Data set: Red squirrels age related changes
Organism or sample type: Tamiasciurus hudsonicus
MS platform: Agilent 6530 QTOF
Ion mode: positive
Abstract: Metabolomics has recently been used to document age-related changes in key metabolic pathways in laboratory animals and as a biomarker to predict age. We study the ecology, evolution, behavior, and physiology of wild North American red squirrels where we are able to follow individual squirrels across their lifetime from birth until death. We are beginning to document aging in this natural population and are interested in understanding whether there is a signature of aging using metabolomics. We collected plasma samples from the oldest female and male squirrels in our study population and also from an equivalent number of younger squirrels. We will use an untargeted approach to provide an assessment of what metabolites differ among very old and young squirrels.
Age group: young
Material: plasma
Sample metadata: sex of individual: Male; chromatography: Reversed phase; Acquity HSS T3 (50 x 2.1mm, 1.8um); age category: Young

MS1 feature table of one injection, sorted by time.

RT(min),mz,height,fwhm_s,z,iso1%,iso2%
19.72,325.200,2.2e3,5,-,-,-
19.73,285.222,5.4e3,5,1,25,-
19.77,277.184,4.9e3,4,-,-,-
19.77,333.203,2.4e3,8,-,-,-
19.77,513.321,4.3e3,6,1,32,-
19.77,197.083,2.3e3,4,-,-,-
19.77,203.107,2.1e3,5,-,-,-
19.77,253.149,2.1e3,4,-,-,-
19.78,655.332,3.7e3,4,1,35,15
19.78,267.194,3.5e3,6,-,-,-
19.78,371.209,2.9e3,5,1,24,-
19.79,479.338,2.9e3,5,1,33,-
19.79,127.030,2.3e3,12,-,-,-
19.81,315.232,2.6e3,3,1,33,-
19.82,303.198,5.0e3,4,1,18,-
19.82,435.201,3.3e3,5,1,26,-
19.82,359.219,2.6e3,5,-,-,-
19.83,263.199,3.0e3,4,1,26,-
19.84,357.204,4.3e3,4,1,29,-
19.84,325.201,2.6e3,9,-,-,-
19.85,357.207,4.6e3,6,1,27,-
19.85,221.152,4.1e3,5,1,20,-
19.85,199.169,2.5e3,5,-,-,-
19.87,261.147,5.7e3,5,1,19,-
19.87,239.164,3.0e3,5,1,24,-
19.88,399.200,2.5e3,12,-,-,-
19.90,258.279,3.1e3,8,-,-,-
19.91,332.281,6.9e3,5,-,-,-
19.92,440.278,2.5e3,4,-,-,-
19.96,265.181,2.7e3,6,-,-,-
19.97,587.356,2.4e3,5,-,-,-
19.98,179.588,2.5e3,5,-,-,-
19.98,301.180,1.1e4,5,-,-,-
19.98,296.223,8.8e3,5,1,24,-
20.01,337.231,2.3e3,5,-,-,-
20.03,299.119,7.8e3,6,1,26,-
20.03,252.128,6.2e3,6,1,22,-
20.03,268.101,4.7e3,6,1,23,-
20.03,691.445,4.2e3,4,1,46,24
20.03,309.129,4.1e3,6,-,-,-
